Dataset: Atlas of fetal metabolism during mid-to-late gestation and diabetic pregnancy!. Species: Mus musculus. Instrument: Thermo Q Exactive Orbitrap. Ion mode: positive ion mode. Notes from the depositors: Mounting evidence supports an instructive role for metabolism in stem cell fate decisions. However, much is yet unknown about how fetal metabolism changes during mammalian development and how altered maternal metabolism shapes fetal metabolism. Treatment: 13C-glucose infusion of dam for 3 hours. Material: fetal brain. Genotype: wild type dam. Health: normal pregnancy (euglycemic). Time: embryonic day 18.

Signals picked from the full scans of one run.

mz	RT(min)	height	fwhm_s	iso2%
209.0768	6.66	4.0e4	38	-
127.0501	6.66	3.5e4	22	-
351.1573	6.66	3.1e4	19	-
487.2121	6.66	2.5e4	16	-
236.1121	6.66	2.4e4	22	-
203.0742	6.66	2.0e4	16	-
260.0888	6.66	2.0e4	16	-
332.1847	6.66	1.9e4	22	-
171.0889	6.66	1.8e4	25	-
195.1221	6.66	1.7e4	29	-
244.1903	6.66	1.4e4	19	-
322.1060	6.71	1.9e5	19	-
225.0713	6.71	1.7e5	38	-
211.0882	6.71	1.3e5	19	-
176.1279	6.71	1.2e5	22	-
200.1127	6.71	1.2e5	19	-
183.0433	6.71	1.1e5	22	-
384.1488	6.71	8.7e4	29	-
117.0660	6.71	8.2e4	25	-
350.1008	6.71	8.0e4	19	-
248.1123	6.71	7.5e4	19	-
189.1062	6.71	6.2e4	22	-
192.0653	6.71	6.0e4	19	-
208.0450	6.71	4.7e4	51	-
212.0750	6.71	3.9e4	111	-
277.0887	6.71	3.6e4	26	-
208.0781	6.71	3.4e4	16	-
144.0654	6.71	3.2e4	38	-
401.1759	6.71	3.2e4	25	-
165.0756	6.71	3.0e4	16	-
332.0744	6.71	2.6e4	16	-
234.1080	6.71	2.5e4	26	-
272.1335	6.71	2.3e4	19	-
190.0496	6.71	1.8e4	25	-
190.0344	6.71	1.8e4	25	-
256.2630	6.71	1.7e4	26	-
226.1076	6.71	1.6e4	22	-
250.0737	6.71	1.4e4	13	-
120.0503	6.76	1.8e5	16	-
406.1311	6.76	1.8e5	25	-
212.0863	6.76	1.2e5	32	-
282.1177	6.76	1.1e5	25	-
301.1421	6.76	1.0e5	16	-
252.1073	6.76	9.0e4	16	-
193.0945	6.76	8.0e4	83	-
440.2050	6.76	7.9e4	38	-
190.0820	6.76	6.2e4	22	-
221.0419	6.76	4.8e4	19	-
372.0829	6.76	4.5e4	19	-
200.1031	6.76	4.3e4	25	-
212.1170	6.76	4.1e4	22	-
195.0876	6.76	3.9e4	123	-
441.1542	6.76	3.6e4	16	-
574.0932	6.76	3.1e4	19	-
345.1679	6.76	2.9e4	13	-
422.1049	6.76	2.9e4	19	-
309.0413	6.76	2.9e4	16	-
253.1109	6.76	2.8e4	13	-
255.1173	6.76	2.4e4	13	-
123.0553	6.76	2.4e4	38	-
371.0988	6.76	2.3e4	16	-
205.1180	6.82	1.4e5	22	-
314.0839	6.82	1.3e5	16	-
188.1027	6.82	1.3e5	28	-
233.0627	6.82	1.2e5	41	-
219.0972	6.82	7.4e4	22	-
302.1441	6.82	7.1e4	16	-
164.0291	6.82	6.4e4	22	-
260.1712	6.82	5.5e4	19	-
304.0993	6.82	4.2e4	16	-
159.0510	6.82	4.0e4	19	-
327.1027	6.82	3.7e4	13	-
413.1756	6.82	3.6e4	16	-
209.0684	6.82	3.4e4	83	-
402.1896	6.82	3.2e4	13	-
138.5994	6.82	3.2e4	13	-
210.0968	6.82	2.9e4	22	-
487.2785	6.82	2.3e4	16	-
193.0816	6.82	1.9e4	19	-
104.0832	6.82	1.8e4	22	-
212.0141	6.87	2.0e5	35	-
181.0330	6.87	2.0e5	16	-
292.1020	6.87	1.9e5	19	-
212.1287	6.87	1.9e5	69	-
120.0690	6.87	1.6e5	25	-
174.0759	6.87	1.4e5	16	-
358.1965	6.87	1.3e5	19	-
121.0627	6.87	1.3e5	19	-
198.0427	6.87	1.0e5	19	-
120.0473	6.87	9.0e4	19	-
401.2135	6.87	7.6e4	16	-
411.1600	6.87	7.5e4	16	-
348.0683	6.87	7.5e4	16	-
213.0846	6.87	7.3e4	16	-
503.2070	6.87	7.0e4	16	-
120.0747	6.87	6.9e4	16	-
308.0903	6.87	6.1e4	35	-
232.0424	6.87	6.1e4	35	-
346.1234	6.87	6.1e4	16	-
173.0920	6.87	6.0e4	19	-
543.1824	6.87	6.0e4	16	-
313.1226	6.87	5.8e4	16	-
380.1503	6.87	5.6e4	13	-
212.1373	6.87	5.2e4	44	-
148.0602	6.87	5.0e4	19	-
239.1233	6.87	4.9e4	13	-
102.1281	6.87	4.9e4	19	-
89.1078	6.87	4.7e4	54	-
311.1075	6.87	4.6e4	19	-
84.0448	6.87	4.5e4	16	-
212.0501	6.87	4.1e4	16	-
234.0664	6.87	3.8e4	22	-
231.0972	6.87	3.7e4	19	-
217.0676	6.87	3.4e4	13	-
187.1074	6.87	3.4e4	16	-
102.0440	6.87	3.0e4	13	-
196.0803	6.87	3.0e4	35	-
102.0279	6.87	2.8e4	13	-
197.0068	6.87	2.8e4	16	-
432.2364	6.87	2.6e4	35	-
354.0759	6.87	2.6e4	13	-
259.1209	6.87	2.5e4	13	-
141.1133	6.87	2.1e4	35	-
279.0470	6.92	1.9e5	16	-
212.1761	6.92	1.8e5	28	-
266.1223	6.92	1.6e5	16	-
290.1339	6.92	1.0e5	16	-
474.1604	6.92	8.1e4	13	-
219.0472	6.92	8.0e4	13	-
392.1204	6.92	5.9e4	16	-
212.1115	6.92	4.8e4	32	-
223.0807	6.97	1.9e5	19	-
247.1394	6.97	1.5e5	16	-
385.1529	6.97	1.2e5	12	-
219.1336	6.97	1.1e5	16	-
189.0866	6.97	1.1e5	19	-
302.1342	6.97	1.0e5	16	-
212.1255	6.97	9.9e4	16	-
98.9829	6.97	8.2e4	12	-
328.1134	6.97	7.5e4	12	-
158.1538	6.97	6.5e4	16	-
114.0551	6.97	3.6e4	16	-
258.1437	7.03	1.6e5	15	-
269.0939	7.03	1.1e5	9	-
343.1523	7.03	1.1e5	12	-
240.1072	7.03	5.7e4	19	-
106.0865	7.03	4.0e4	22	-
486.2193	7.08	2.0e5	15	-
283.1091	7.08	1.7e5	18	-
261.6040	7.08	1.6e5	12	-
86.0960	7.08	1.3e5	15	-
231.1447	7.08	1.1e5	19	-
301.1261	7.18	1.4e5	12	-
257.0793	7.23	1.7e5	12	-
249.1551	7.23	1.3e5	18	-
90.0569	7.23	1.1e5	18	-
90.0461	7.23	1.0e5	18	-
90.0781	7.23	8.3e4	15	-
263.0335	7.28	1.5e5	15	-
263.0994	7.28	1.2e5	12	-
91.2855	7.28	1.1e5	31	-
503.0597	7.38	2.0e5	19	-
715.1254	7.38	1.6e5	25	-
252.0337	7.38	1.4e5	15	-
361.1639	7.38	1.0e5	15	-
520.0856	7.43	1.5e5	13	-
751.0927	7.43	1.2e5	15	-
397.1046	7.43	9.1e4	16	-
258.0749	7.48	2.0e5	18	-
772.1472	7.48	1.3e5	16	-
485.0698	7.48	1.1e5	16	-
647.1329	7.54	1.3e5	22	-
189.1229	7.54	1.2e5	19	-
190.1181	7.59	1.6e5	28	-
768.1196	7.59	1.4e5	18	-
170.0921	7.59	1.2e5	49	-
367.1491	7.59	1.1e5	12	-
73.7900	7.59	1.0e5	16	-
296.1550	7.59	9.7e4	12	-
304.1133	7.59	8.7e4	16	-
150.0800	7.64	1.8e5	12	-
358.1634	7.64	1.8e5	16	-
130.0338	7.64	1.2e5	9	-
171.0761	7.64	1.2e5	12	-
192.0498	7.64	1.1e5	25	-
136.0613	7.64	9.8e4	16	-
261.1438	7.64	9.2e4	19	-
161.1280	7.64	8.2e4	21	-
473.1187	7.69	1.6e5	15	-
349.1165	7.69	1.5e5	24	-
124.0870	7.69	7.7e4	208	-
110.0715	7.74	1.6e5	30	-
229.0847	7.74	1.2e5	12	-
454.1588	7.74	6.1e4	12	-
105.1025	7.80	8.8e4	27	-
266.1227	7.80	7.8e4	15	-
342.2013	7.80	5.8e4	12	-
128.0705	7.80	5.2e4	12	-
233.0587	7.80	4.1e4	15	-
330.0721	7.85	1.9e5	18	-
615.1737	7.85	1.9e5	12	-
616.1720	7.85	1.3e5	12	-
307.9474	7.85	1.0e5	18	-
273.0744	7.85	9.5e4	15	-
308.0297	7.85	8.5e4	18	-
208.1368	7.85	7.3e4	12	-
308.2356	7.85	6.5e4	18	-
212.0597	7.85	5.7e4	15	-
76.0210	7.85	3.8e4	24	-
184.0318	7.89	1.7e5	30	-
431.1181	7.89	1.4e5	15	-
105.0858	7.89	1.2e5	21	-
319.1257	7.89	1.1e5	12	-
106.0893	7.89	1.1e5	18	-
238.0446	7.89	1.0e5	27	-
294.0940	7.89	9.7e4	21	-
89.0705	7.89	7.1e4	18	-
76.0214	7.89	3.9e4	15	-
175.0712	7.94	1.6e5	27	-
287.1359	7.94	1.5e5	24	-
86.0958	7.94	9.5e4	12	-
104.0635	7.94	9.5e4	18	-
148.0139	7.99	2.0e5	24	-
367.0673	7.99	1.4e5	12	-
149.0451	7.99	1.1e5	18	-
149.1114	7.99	1.1e5	21	-
513.1382	7.99	1.0e5	27	-
471.1392	7.99	7.8e4	21	-
150.1149	7.99	5.8e4	24	-
119.0897	7.99	5.6e4	666	-
156.0416	8.04	2.0e5	22	-
86.0962	8.04	1.6e5	12	-
550.2038	8.04	1.6e5	12	-
339.1420	8.04	1.1e5	22	-
103.0586	8.04	1.1e5	18	-
71.0729	8.04	1.0e5	18	-
91.2862	8.04	8.4e4	15	-
425.0430	8.04	6.7e4	21	-
91.7838	8.04	6.2e4	12	-
331.0684	8.04	5.7e4	22	-
98.9815	8.04	5.3e4	18	-
104.1063	8.04	5.1e4	28	-
71.0715	8.04	3.2e4	21	-
421.1103	8.09	1.2e5	22	-
149.0430	8.09	1.2e5	21	-
148.0822	8.09	1.1e5	22	-
246.0790	8.09	1.0e5	33	-
353.1075	8.09	9.8e4	25	-
149.0156	8.09	9.7e4	22	-
150.0462	8.09	9.0e4	21	-
150.0184	8.09	8.6e4	21	-
113.0000	8.09	7.0e4	24	-
148.0849	8.09	6.4e4	22	-
146.1651	8.09	3.9e4	33	-
154.0442	8.09	3.5e4	550	-
175.9934	8.14	2.0e5	22	-
176.0289	8.14	1.8e5	19	-
148.1067	8.14	1.8e5	24	-
389.1205	8.14	1.5e5	19	-
336.1396	8.14	1.4e5	19	-
176.0624	8.14	1.2e5	15	-
168.0435	8.14	1.1e5	22	-
345.1050	8.14	7.5e4	12	-
88.0398	8.20	1.9e5	22	-
359.1204	8.20	1.7e5	19	-
179.0655	8.20	1.2e5	12	-
144.0653	8.20	1.0e5	22	-
263.0493	8.20	9.3e4	37	-
177.0521	8.20	8.6e4	19	-
274.0678	8.20	8.4e4	12	-
134.0854	8.20	7.1e4	9	-
119.0583	8.20	6.8e4	22	-
101.0349	8.20	5.3e4	19	-
179.1128	8.20	5.1e4	15	-
222.0287	8.25	1.6e5	25	-
176.0489	8.25	1.4e5	12	-
329.1483	8.25	1.3e5	15	-
359.1470	8.25	8.4e4	28	-
323.1079	8.25	8.1e4	15	-
428.1780	8.25	7.1e4	15	-
251.0869	8.25	6.9e4	19	-
176.0763	8.25	6.4e4	22	-
384.1136	8.25	5.5e4	19	-
125.0710	8.25	3.9e4	168	-
330.0721	8.30	1.8e5	15	-
275.0520	8.30	1.3e5	22	-
378.0685	8.30	1.3e5	16	-
264.0470	8.30	1.1e5	40	-
176.1188	8.30	1.1e5	19	-
302.0630	8.30	1.1e5	19	-
360.1495	8.30	1.0e5	40	-
214.0106	8.30	8.2e4	16	-
320.0733	8.30	7.3e4	12	-
271.1034	8.30	6.5e4	12	-
340.0270	8.30	6.5e4	25	-
221.1126	8.30	6.0e4	12	-
176.0412	8.30	5.8e4	19	-
238.0918	8.30	5.2e4	25	-
511.0952	8.30	5.0e4	12	-
270.0999	8.30	4.2e4	16	-
387.1900	8.30	3.1e4	12	-
141.1134	8.30	2.6e4	19	-
101.0713	8.30	2.1e4	158	-
190.0471	8.35	1.9e5	16	-
195.0028	8.35	1.9e5	12	-
356.0862	8.35	1.7e5	22	-
306.0578	8.35	1.4e5	16	-
134.0811	8.35	8.4e4	25	-
187.0187	8.35	8.3e4	22	-
134.0034	8.35	7.8e4	22	-
112.0507	8.35	4.4e4	22	-
365.1048	8.35	3.4e4	13	-
345.1398	8.35	3.3e4	19	-
178.0708	8.35	3.3e4	19	-
245.5624	8.35	2.9e4	13	-
282.1178	8.40	1.6e5	19	-
431.0718	8.40	9.8e4	19	-
310.1123	8.40	9.3e4	22	-
88.1125	8.40	7.7e4	19	-
207.0973	8.40	5.2e4	16	-
308.0649	8.40	4.4e4	16	-
359.0959	8.40	3.5e4	16	-
263.0869	8.40	2.7e4	13	-
248.1696	8.40	1.8e4	165	-
190.1072	8.46	1.7e5	311	-
263.0540	8.46	8.2e4	47	-
172.0717	8.46	7.2e4	22	-
384.0558	8.46	7.0e4	16	-
132.0655	8.46	4.3e4	88	-
470.1431	8.46	3.0e4	19	-
600.0493	8.46	2.8e4	13	-
210.0607	8.46	2.3e4	16	-
189.1132	8.46	1.8e4	121	-
205.0816	8.51	1.6e5	22	-
234.0245	8.51	1.4e5	19	-
819.1227	8.51	1.2e5	16	21
450.0177	8.51	1.2e5	19	-
611.0989	8.51	1.1e5	19	25
491.0317	8.51	1.1e5	19	-
290.0198	8.51	1.1e5	16	-
213.0399	8.51	8.9e4	16	-
855.0647	8.51	8.8e4	16	-
152.0471	8.51	8.7e4	846	-
342.0690	8.51	7.3e4	19	-
519.1259	8.51	7.1e4	19	-
630.0702	8.51	6.6e4	19	-
639.1235	8.51	5.8e4	16	-
216.0139	8.51	4.1e4	19	-
661.0540	8.51	3.9e4	13	-
445.0601	8.51	3.7e4	13	-
279.1284	8.51	3.3e4	16	-
160.0967	8.51	3.1e4	207	-
228.1956	8.51	2.8e4	420	-
195.0163	8.51	2.5e4	13	-
468.0158	8.51	2.3e4	19	-
450.0042	8.51	2.2e4	13	-
166.1073	8.51	2.2e4	238	-
279.6856	8.51	2.2e4	13	-
292.1020	8.51	1.9e4	16	-
319.1239	8.51	1.9e4	22	-
186.1487	8.51	1.7e4	56	-
207.1241	8.51	1.4e4	149	-
212.0132	8.56	1.9e5	121	-
615.1532	8.56	1.8e5	19	-
214.0986	8.56	1.7e5	155	-
146.0268	8.56	1.7e5	22	20
212.0840	8.56	1.5e5	25	-
175.0824	8.56	1.2e5	19	-
348.0695	8.56	8.2e4	28	-
400.2434	8.56	7.5e4	324	-
211.9615	8.56	7.4e4	16	-
180.0865	8.56	6.4e4	25	-
260.0526	8.56	5.0e4	19	-
171.0050	8.56	4.3e4	16	-
614.1079	8.56	4.3e4	19	-
506.0129	8.56	3.8e4	19	-
288.1183	8.56	3.7e4	22	-
138.0548	8.56	3.7e4	19	-
442.1848	8.56	3.5e4	19	-
422.0351	8.56	3.4e4	16	-
315.1059	8.56	2.8e4	13	-
427.8023	8.56	2.7e4	16	-
188.0317	8.56	2.7e4	13	-
332.1558	8.56	2.7e4	19	-
295.0955	8.56	2.4e4	13	-
168.0653	8.56	2.2e4	19	-
308.1077	8.56	2.2e4	16	-
151.0895	8.56	1.8e4	44	-
147.0567	8.56	1.5e4	32	-
166.0972	8.56	1.3e4	38	-
255.0640	8.61	8.3e4	19	-
227.2226	8.61	6.2e4	28	-
212.0807	8.61	5.3e4	13	-
257.0417	8.61	3.1e4	19	-
192.0034	8.61	2.9e4	16	-
212.0609	8.67	1.6e5	38	-
749.1062	8.67	1.0e5	16	-
890.1254	8.67	5.8e4	12	-
212.1361	8.67	4.3e4	85	-
214.0142	8.67	3.6e4	16	-
